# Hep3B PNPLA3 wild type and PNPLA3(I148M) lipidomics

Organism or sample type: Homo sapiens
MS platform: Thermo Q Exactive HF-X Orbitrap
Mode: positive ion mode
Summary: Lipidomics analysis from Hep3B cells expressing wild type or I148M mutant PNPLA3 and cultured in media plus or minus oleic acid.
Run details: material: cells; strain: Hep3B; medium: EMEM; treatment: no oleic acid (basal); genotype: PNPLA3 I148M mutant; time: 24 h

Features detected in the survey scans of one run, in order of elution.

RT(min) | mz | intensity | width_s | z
21.82 | 394.3523 | 7.9e5 | 55 | -
21.83 | 1300.2618 | 6.4e6 | 4 | 1
21.83 | 1925.8623 | 3.1e6 | 3 | -
21.83 | 584.4732 | 9.7e5 | 195 | -
21.83 | 681.4835 | 9.2e5 | 14 | -
21.83 | 571.4609 | 7.7e5 | 23 | -
21.83 | 740.7057 | 7.5e5 | 8 | -
21.83 | 565.5661 | 6.1e5 | 5 | -
21.85 | 738.6987 | 1.3e6 | 4 | -
21.85 | 540.4472 | 1.1e6 | 229 | -
21.85 | 647.5731 | 7.3e5 | 6 | -
21.85 | 468.3895 | 6.2e5 | 195 | -
21.86 | 1272.1550 | 4.7e6 | 6 | 1
21.86 | 1896.7691 | 4.6e6 | 4 | -
21.86 | 210.3059 | 4.6e6 | 4 | -
21.86 | 1931.8181 | 3.7e6 | 6 | 1
21.86 | 210.4174 | 3.5e6 | 4 | -
21.86 | 210.1945 | 3.4e6 | 4 | 3
21.86 | 993.9363 | 3.3e6 | 5 | 1
21.86 | 210.3124 | 2.1e6 | 4 | -
21.86 | 301.2886 | 1.8e6 | 10 | -
21.86 | 737.6955 | 1.6e6 | 7 | -
21.86 | 210.2008 | 1.6e6 | 4 | -
21.86 | 369.4837 | 1.5e6 | 6 | 1
21.86 | 210.4238 | 1.5e6 | 4 | -
21.86 | 1290.2103 | 8.5e5 | 5 | 1
21.86 | 701.5832 | 6.7e5 | 9 | -
21.86 | 1288.1326 | 6.6e5 | 4 | 1
21.86 | 210.6409 | 6.2e5 | 4 | -
21.86 | 205.0745 | 5.3e5 | 8 | -
21.86 | 369.2126 | 5.2e5 | 6 | -
21.88 | 739.7032 | 1.1e6 | 29 | -
21.88 | 698.6445 | 8.8e5 | 5 | -
21.88 | 452.3944 | 8.1e5 | 25 | -
21.88 | 367.3354 | 6.8e5 | 6 | -
21.88 | 767.6095 | 6.6e5 | 4 | -
21.88 | 686.6538 | 6.1e5 | 43 | -
21.88 | 739.5726 | 5.8e5 | 15 | -
21.88 | 1033.9671 | 5.8e5 | 4 | -
21.89 | 751.6360 | 3.0e6 | 5 | 1
